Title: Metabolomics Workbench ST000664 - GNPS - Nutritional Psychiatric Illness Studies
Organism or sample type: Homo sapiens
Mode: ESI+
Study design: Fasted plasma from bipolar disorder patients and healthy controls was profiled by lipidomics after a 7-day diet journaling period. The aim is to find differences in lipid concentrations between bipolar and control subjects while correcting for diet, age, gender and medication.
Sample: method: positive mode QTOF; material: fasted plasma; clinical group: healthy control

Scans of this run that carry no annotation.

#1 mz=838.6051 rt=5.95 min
Mass: 184.0744 780.5520 838.6052
Abundance: 123 999 144

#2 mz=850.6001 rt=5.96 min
Mass: 184.0739 792.5547 850.5994
Abundance: 138 999 232

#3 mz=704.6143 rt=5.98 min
Mass: 86.0979 125.0003 184.0733 185.0764 686.5639 702.3149
Abundance: 30 67 999 444 120 64

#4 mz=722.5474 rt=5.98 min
Mass: 184.0741 185.0747 264.2684 280.2628 502.4973 520.5057 664.5199 682.4677 693.0080 722.5452
Abundance: 48 15 11 29 113 72 14 24 83 999

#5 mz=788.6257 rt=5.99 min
Mass: 184.0737 603.5354 647.5049 730.5389 770.6172 780.5484 786.0778 788.6244
Abundance: 230 55 54 144 16 24 8 999

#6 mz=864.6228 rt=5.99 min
Mass: 184.0739 806.5671 864.6207
Abundance: 108 999 157

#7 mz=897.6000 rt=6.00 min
Mass: 184.0731 703.5730 897.6028
Abundance: 184 999 179

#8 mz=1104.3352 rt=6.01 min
Mass: 184.0729 666.4954 667.4827 703.5739 704.5834 725.5574 726.5621 780.5502 802.5429 1104.3334
Abundance: 132 96 78 769 58 999 200 166 171 437

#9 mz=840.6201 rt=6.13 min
Mass: 184.0734 782.5674 840.6175
Abundance: 110 999 209

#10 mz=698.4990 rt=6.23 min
Mass: 119.0863 413.3214 547.3941 557.5024 681.4672 698.5041
Abundance: 190 41 55 36 999 373

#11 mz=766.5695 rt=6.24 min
Mass: 184.0739 579.5316 580.5378 581.5399 625.5119 707.4643 708.5425 732.5529 733.5569 766.5652
Abundance: 193 52 69 409 16 13 15 38 37 999

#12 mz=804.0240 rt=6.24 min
Mass: 184.0739 185.0783 621.4767 745.4578 745.5526 782.5645 783.5719 784.5737
Abundance: 602 65 47 37 116 789 999 457

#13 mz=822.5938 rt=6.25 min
Mass: 184.0737 496.3471 623.4995 764.5557 806.5646 822.5926
Abundance: 229 13 12 385 107 999

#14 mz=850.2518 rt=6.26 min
Mass: 184.0723 267.0008 281.0543 341.0181 355.0684 371.1008 429.0854 445.1211 815.2247 850.2485
Abundance: 69 63 69 80 434 272 159 170 111 999

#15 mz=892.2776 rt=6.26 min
Mass: 59.0630 184.0742 806.5557 828.5464 832.4933 832.5452 833.5891 833.6365 834.5829 892.2723
Abundance: 93 214 34 125 34 34 513 49 888 999

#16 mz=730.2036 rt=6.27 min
Mass: 184.0739 185.0762
Abundance: 999 89

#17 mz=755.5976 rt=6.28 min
Mass: 184.0743 550.4897 572.4716 696.4630 737.5771 737.5942 755.5995
Abundance: 340 17 57 106 12 12 999

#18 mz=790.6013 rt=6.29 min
Mass: 184.0739 649.5161 732.5513
Abundance: 258 36 999

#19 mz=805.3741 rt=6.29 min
Mass: 146.9814 184.0731 621.4819 622.4868 745.4830 746.4800 782.5690 783.5691 784.5703 785.5760
Abundance: 68 599 291 999 255 892 466 331 269 174

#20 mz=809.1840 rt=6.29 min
Mass: 184.0740 185.0767 186.0786
Abundance: 999 160 56

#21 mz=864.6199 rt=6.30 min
Mass: 184.0738 806.5679 864.6210
Abundance: 114 999 159

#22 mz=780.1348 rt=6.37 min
Mass: 184.0737 185.0761 597.4875 721.4779 758.5669 759.5699 760.5739
Abundance: 566 70 111 142 696 999 518

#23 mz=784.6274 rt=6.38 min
Mass: 125.0002 184.0734 185.0767 186.0779 782.0541
Abundance: 41 999 475 191 78

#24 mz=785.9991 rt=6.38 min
Mass: 125.0003 184.0736 185.0765 186.0781 187.0812
Abundance: 37 999 389 266 32

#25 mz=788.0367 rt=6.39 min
Mass: 184.0734 185.0769 186.0770 187.0751 646.4973 758.5691 759.5745 782.5714 783.5695 788.0466
Abundance: 884 163 93 41 67 999 733 740 655 37

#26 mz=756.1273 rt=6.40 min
Mass: 184.0733 185.0765 732.5322 733.5577 754.1286
Abundance: 999 43 46 32 47

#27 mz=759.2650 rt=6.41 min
Mass: 86.0980 125.0005 184.0732 185.0760 757.1357
Abundance: 42 90 999 244 87

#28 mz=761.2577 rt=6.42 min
Mass: 125.0000 184.0736 185.0764 186.0775
Abundance: 37 999 355 213

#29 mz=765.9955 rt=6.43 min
Mass: 184.0735 579.5311 580.5346 581.5382 623.4973 624.5037 625.5111 732.5522 756.5500 758.5695
Abundance: 912 165 999 224 62 881 236 196 136 174

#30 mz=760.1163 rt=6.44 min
Mass: 86.0979 125.0005 184.0733 185.0764 186.0783 757.1332
Abundance: 31 65 999 322 51 33

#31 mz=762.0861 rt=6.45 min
Mass: 124.9993 184.0734 185.0763 186.0782 187.0792
Abundance: 35 999 402 315 50

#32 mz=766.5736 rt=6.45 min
Mass: 184.0737 581.5392 625.5137 758.5661 766.5695
Abundance: 347 43 133 999 921

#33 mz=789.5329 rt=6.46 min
Mass: 184.0735 185.0762 478.3286 502.3353 526.3326 575.5104 604.5424 661.4244 758.5703 789.5422
Abundance: 76 27 92 56 50 33 36 43 46 999

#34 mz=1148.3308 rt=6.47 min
Mass: 184.0734 597.4788 721.4787 758.5654 759.5737 780.5485 781.5519 1148.3297
Abundance: 72 39 75 863 88 999 79 265

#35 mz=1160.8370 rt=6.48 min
Mass: 184.0731 758.5645 759.5756 780.5482 781.5552 782.5648 783.5656 804.5498 805.5577 1160.8319
Abundance: 147 999 409 986 485 725 127 454 287 657

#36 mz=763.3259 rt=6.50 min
Mass: 184.0746 185.0768 186.0785 187.0799 188.0819 622.4725 705.5878 758.5644 759.5742 761.5623
Abundance: 999 588 543 137 89 56 110 128 192 83

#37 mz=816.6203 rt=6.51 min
Mass: 184.0736 758.5655 816.6162
Abundance: 145 999 160

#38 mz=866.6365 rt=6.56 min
Mass: 184.0740 808.5846 866.6375
Abundance: 107 999 162

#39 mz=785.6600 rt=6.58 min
Mass: 86.0981 125.0004 184.0731 184.9629 185.0759 783.0670
Abundance: 41 92 999 54 392 204

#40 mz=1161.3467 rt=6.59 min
Mass: 184.0731 731.6045 746.5659 753.5850 758.5681 780.5483 784.5773 785.5826 806.5604 1161.3555
Abundance: 221 235 426 235 999 721 859 129 513 431

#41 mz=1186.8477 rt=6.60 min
Mass: 758.5677 759.5691 784.5830 785.5882 796.5801 806.5617 807.5645 808.5800 830.5607 1186.8497
Abundance: 389 190 999 390 197 654 223 421 229 547

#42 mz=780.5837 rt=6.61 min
Mass: 184.0736 185.0769 575.5025 597.4829 721.4758 758.5674 759.5719
Abundance: 690 38 52 194 225 999 898

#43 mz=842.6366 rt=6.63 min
Mass: 184.0739 784.5817 842.6357
Abundance: 120 999 136

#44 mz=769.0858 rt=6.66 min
Mass: 125.0013 184.0732 185.0763 186.0782 570.5190 627.5252 694.5092 731.6057 753.5879 769.0803
Abundance: 43 999 197 90 40 111 39 184 275 54

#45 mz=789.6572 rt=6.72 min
Mass: 184.0730 606.4888 730.4838 731.6031 772.5818 784.5799
Abundance: 450 55 296 999 69 73

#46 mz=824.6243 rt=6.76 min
Mass: 184.0727 766.5711
Abundance: 197 999

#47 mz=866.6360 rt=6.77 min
Mass: 184.0722 808.5807 866.6306
Abundance: 100 999 175

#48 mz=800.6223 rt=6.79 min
Mass: 184.0747 185.0785 742.5717 768.5811 772.5843 773.5872 790.5650
Abundance: 322 33 999 31 64 48 39

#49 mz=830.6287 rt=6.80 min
Mass: 184.0749 647.5021 771.4968 772.5830
Abundance: 150 76 84 999

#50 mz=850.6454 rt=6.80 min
Mass: 184.0757 792.5875 850.6362
Abundance: 129 999 265

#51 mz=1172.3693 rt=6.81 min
Mass: 184.0761 758.5677 760.5872 761.5818 766.5684 768.5901 773.5880 782.5697 784.5802 810.6072
Abundance: 281 215 999 561 255 648 192 366 617 379

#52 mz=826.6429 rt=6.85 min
Mass: 184.0728 768.5871 826.6351
Abundance: 153 999 175

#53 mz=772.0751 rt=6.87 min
Mass: 184.0732 185.0770 599.4987 600.5015 723.4928 724.4981 760.5825 761.5842 762.5827 772.0709
Abundance: 999 70 77 62 142 109 844 723 45 154

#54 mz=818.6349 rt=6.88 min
Mass: 184.0733 760.5806
Abundance: 179 999

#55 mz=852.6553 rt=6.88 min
Mass: 184.0728 794.6020 852.6537
Abundance: 122 999 130

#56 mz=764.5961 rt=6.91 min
Mass: 184.0731 185.0756 186.0772 187.0798 579.5303 623.5355 705.4774 760.5853 761.5912 764.5926
Abundance: 121 56 54 13 171 20 8 6 6 999

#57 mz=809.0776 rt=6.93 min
Mass: 184.0732 185.0766 625.5115 749.5000 760.5803 761.5809 782.5625 783.5679 798.5150 809.0740
Abundance: 999 43 57 59 206 155 194 164 36 111

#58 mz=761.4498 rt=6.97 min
Mass: 125.0004 184.0735 185.0766 759.1437
Abundance: 55 999 375 106

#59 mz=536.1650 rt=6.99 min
Mass: 147.0655 221.0867 281.0511 299.0620 326.9643 341.0186 415.0362 503.1071 519.1402 536.1630
Abundance: 107 67 881 99 153 122 221 338 269 999

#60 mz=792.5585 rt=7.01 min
Mass: 184.0733 651.5321 786.5977
Abundance: 276 999 72

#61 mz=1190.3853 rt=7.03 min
Mass: 184.0725 760.5803 784.5818 786.5940 787.6031 808.5782 809.5831 810.5923 811.5969 1190.3782
Abundance: 93 147 66 930 180 999 122 311 69 463

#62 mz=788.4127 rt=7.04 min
Mass: 125.0002 184.0734 185.0766 186.0780 786.0748
Abundance: 49 999 430 172 72

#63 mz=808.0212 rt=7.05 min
Mass: 184.0739 185.0761 625.5162 749.5043 786.5981 787.6010 788.6044
Abundance: 470 50 39 56 820 999 368

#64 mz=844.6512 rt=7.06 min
Mass: 184.0740 786.5992 844.6511
Abundance: 118 999 149

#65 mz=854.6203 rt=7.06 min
Mass: 184.0736 786.5928 796.6179 851.8693 854.6241
Abundance: 132 14 162 6 999

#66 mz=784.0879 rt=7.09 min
Mass: 184.0735 185.0771 760.5809 761.5854 762.5855
Abundance: 999 55 33 36 31

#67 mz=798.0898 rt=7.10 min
Mass: 184.0731 185.0765 603.5317 625.5133 626.5178 749.5063 750.5035 786.5986 787.6010 798.0867
Abundance: 729 60 37 119 78 164 122 999 810 204

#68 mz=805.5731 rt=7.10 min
Mass: 184.0737 502.3277 506.3579 603.5317 663.4365 664.5826 782.5742 783.6058 786.5951 805.5698
Abundance: 65 103 82 37 39 19 29 18 65 999

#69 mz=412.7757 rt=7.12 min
Mass: 86.0996 163.0167 232.9820 293.0050 319.1950 321.2160 323.2232 337.2082 412.7792
Abundance: 37 41 31 38 999 30 84 144 324

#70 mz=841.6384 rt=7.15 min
Mass: 184.0741 782.5110 782.5605 782.5947 783.5891 841.6314
Abundance: 177 32 31 47 999 920

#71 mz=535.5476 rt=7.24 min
Mass: 252.2688 253.2718 264.2687 265.2717 282.2789 283.2845 505.5156 517.5132 533.8273
Abundance: 92 84 940 999 125 129 63 209 42

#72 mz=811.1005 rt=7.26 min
Mass: 125.0001 184.0735 185.0758 786.5984 787.6012 808.5834 809.5800 811.0920
Abundance: 34 999 41 82 74 85 83 39

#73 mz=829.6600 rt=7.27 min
Mass: 184.0725 185.0765 463.3264 646.5025 770.5142 770.5977 771.6060 811.6525 812.6162
Abundance: 726 49 40 34 32 69 999 45 464

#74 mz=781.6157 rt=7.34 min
Mass: 184.0740 598.5530 640.5687 722.5437 759.6305 781.6150
Abundance: 20 124 43 237 8 999

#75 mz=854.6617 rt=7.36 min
Mass: 184.0740 796.6181 854.6617
Abundance: 120 999 246

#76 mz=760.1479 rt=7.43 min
Mass: 184.0742 185.0773
Abundance: 999 46

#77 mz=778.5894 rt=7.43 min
Mass: 307.3010 361.2751 387.2896 389.3054 392.2918 418.3082 510.2954 637.5544 720.5833 760.5704
Abundance: 43 121 999 40 391 86 73 503 107 38

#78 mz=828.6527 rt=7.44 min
Mass: 184.0738 385.2727 770.6013
Abundance: 156 37 999

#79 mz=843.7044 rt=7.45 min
Mass: 184.0740 785.6498 843.6974
Abundance: 199 999 190

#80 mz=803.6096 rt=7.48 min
Mass: 184.0743 185.0773 655.5900 744.6060 745.5933 788.6125 789.6196 794.6196 796.6236 796.6586
Abundance: 999 130 95 164 993 573 155 105 536 144

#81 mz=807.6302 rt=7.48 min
Mass: 184.0742 624.5676 748.5598 807.6300
Abundance: 24 127 230 999

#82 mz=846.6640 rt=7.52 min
Mass: 184.0738 788.6121 846.6583
Abundance: 113 999 212

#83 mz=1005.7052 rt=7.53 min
Mass: 184.0735 810.5988 811.5894 811.6649 1005.6906
Abundance: 113 55 147 999 273

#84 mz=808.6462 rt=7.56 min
Mass: 184.0737 262.2532 264.2693 610.5900 625.5172 625.5707 628.6017 749.5373 788.6133 790.6531
Abundance: 455 124 81 109 272 257 393 893 189 999

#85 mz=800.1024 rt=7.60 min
Mass: 184.0739 788.6128 789.6183 800.1076
Abundance: 999 82 65 70

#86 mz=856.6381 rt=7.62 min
Mass: 184.0736 796.6371 797.6194 798.6254 856.6390
Abundance: 129 18 20 312 999

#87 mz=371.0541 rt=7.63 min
Mass: 59.0629 116.9682 184.8567 195.0362 232.9831 293.0078 310.9954 329.0067 353.0446 371.0558
Abundance: 91 372 91 999 70 56 156 186 112 994

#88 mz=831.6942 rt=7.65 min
Mass: 184.0738 773.6484 831.6923
Abundance: 364 877 999

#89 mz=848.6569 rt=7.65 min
Mass: 184.0739 789.6180 790.6195 848.6501
Abundance: 154 36 275 999

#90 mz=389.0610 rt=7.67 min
Mass: 116.9691 134.9795 195.0369 371.0556 389.0657
Abundance: 265 39 999 198 71

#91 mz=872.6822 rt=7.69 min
Mass: 184.0734 814.6290
Abundance: 112 999

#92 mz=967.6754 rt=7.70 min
Mass: 184.0735 773.6479 967.6772
Abundance: 143 999 245

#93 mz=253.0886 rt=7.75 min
Mass: 59.0634 116.9685 134.9785 195.0370 253.0918
Abundance: 413 665 57 999 92

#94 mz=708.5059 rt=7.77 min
Mass: 495.2661 551.3271 567.5639 607.3895 663.4495 667.2372 708.5073
Abundance: 205 222 23 317 603 26 999

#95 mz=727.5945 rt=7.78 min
Mass: 59.0631 429.3658 586.5148 642.5254 669.5067 684.5461 686.4308 727.5954
Abundance: 150 6 18 33 19 10 187 999

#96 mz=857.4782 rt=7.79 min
Mass: 184.0728 195.0357 799.6620 857.4752
Abundance: 198 217 999 410

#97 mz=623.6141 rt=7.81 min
Mass: 59.0628 195.0348 195.0517 326.2942 371.0610 429.3766 565.5751 588.4907 605.5364 623.6225
Abundance: 136 111 20 18 47 20 23 51 32 999

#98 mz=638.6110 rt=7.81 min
Mass: 337.2751 338.2776 339.2843 340.2919 341.2971 603.5244 621.5316
Abundance: 73 160 194 174 111 999 152

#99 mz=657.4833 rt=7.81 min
Mass: 269.2278 281.0220 310.0493 319.1888 321.2067 448.9893 580.3404 592.3817 622.4252 657.4869
Abundance: 10 16 22 22 11 20 15 194 24 999

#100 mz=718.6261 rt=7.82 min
Mass: 100.1112 184.0712 577.5378 658.4774 658.5077
Abundance: 640 999 422 278 208

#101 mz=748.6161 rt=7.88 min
Mass: 184.0738 607.5627 748.6175
Abundance: 194 230 999

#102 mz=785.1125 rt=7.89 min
Mass: 184.0732 185.0730 264.2692 586.5873 604.6001 725.5053 766.6500 767.6380 767.6686 782.5417
Abundance: 999 86 271 134 267 74 541 124 221 89

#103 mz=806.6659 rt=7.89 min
Mass: 184.0735 361.2732 446.3351 586.5905 604.6068 665.5853 747.4985 748.6190 777.1089
Abundance: 254 107 80 37 32 171 33 999 40

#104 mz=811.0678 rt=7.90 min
Mass: 184.0733 264.2693 612.6152 626.5810 627.5847 630.6152 750.5757 751.5728 752.5901 792.6690
Abundance: 267 178 72 107 643 279 85 999 52 616

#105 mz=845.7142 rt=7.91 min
Mass: 184.0739 787.6640 845.7177
Abundance: 191 999 149

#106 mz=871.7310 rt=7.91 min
Mass: 184.0738 813.6796 871.7325
Abundance: 167 999 135

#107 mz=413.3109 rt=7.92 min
Mass: 162.9478 232.9827 236.2373 250.9926 264.2728 293.0035 311.0175 353.0354 404.3094 413.3127
Abundance: 117 268 33 62 77 297 67 35 251 999

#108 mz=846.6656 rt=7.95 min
Mass: 184.0735 787.6613 788.6625
Abundance: 178 66 999

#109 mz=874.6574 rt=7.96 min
Mass: 184.0734 185.0774 815.6837 816.6700 874.6629
Abundance: 125 9 35 213 999

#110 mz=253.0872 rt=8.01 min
Mass: 59.0638 116.9688 134.9787 195.0373
Abundance: 413 630 52 999

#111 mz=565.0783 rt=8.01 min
Mass: 195.0351 329.0061 353.0474 371.0550 565.0715
Abundance: 307 76 47 999 55

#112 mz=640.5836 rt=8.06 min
Mass: 339.2880 340.2932 341.2960 605.5388 623.5485 640.5818
Abundance: 270 541 444 856 110 999

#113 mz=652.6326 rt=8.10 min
Mass: 59.0632 339.2944 355.2830 355.3242 379.2852 547.4669 576.5676 603.5271 617.5406 652.6309
Abundance: 164 66 110 37 56 67 54 44 60 999

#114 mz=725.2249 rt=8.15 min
Mass: 59.0633 427.0087 427.0385 621.0379 642.9697 643.5282 643.5793 665.0031 722.8940 725.2280
Abundance: 160 18 12 70 11 133 10 31 8 999

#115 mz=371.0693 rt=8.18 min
Mass: 59.0624 116.9687 118.9813 195.0363 268.2655 268.9516 295.0033 310.9968 329.0101 353.0449
Abundance: 58 487 42 999 68 157 44 114 189 97

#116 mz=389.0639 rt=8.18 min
Mass: 116.9684 134.9792 195.0367 371.0536 389.0652
Abundance: 272 43 999 207 65

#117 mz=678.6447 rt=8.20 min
Mass: 59.0632 369.3444 379.2771 381.2961 489.3974 573.4886 580.5405 602.5860 661.5324 678.6493
Abundance: 132 14 19 46 21 21 31 33 18 999

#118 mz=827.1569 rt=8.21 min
Mass: 184.0737 601.6051 643.6070 766.6154 767.6014 797.6159 797.6405 823.6572 825.0311 827.1554
Abundance: 602 20 34 21 29 31 24 25 28 999
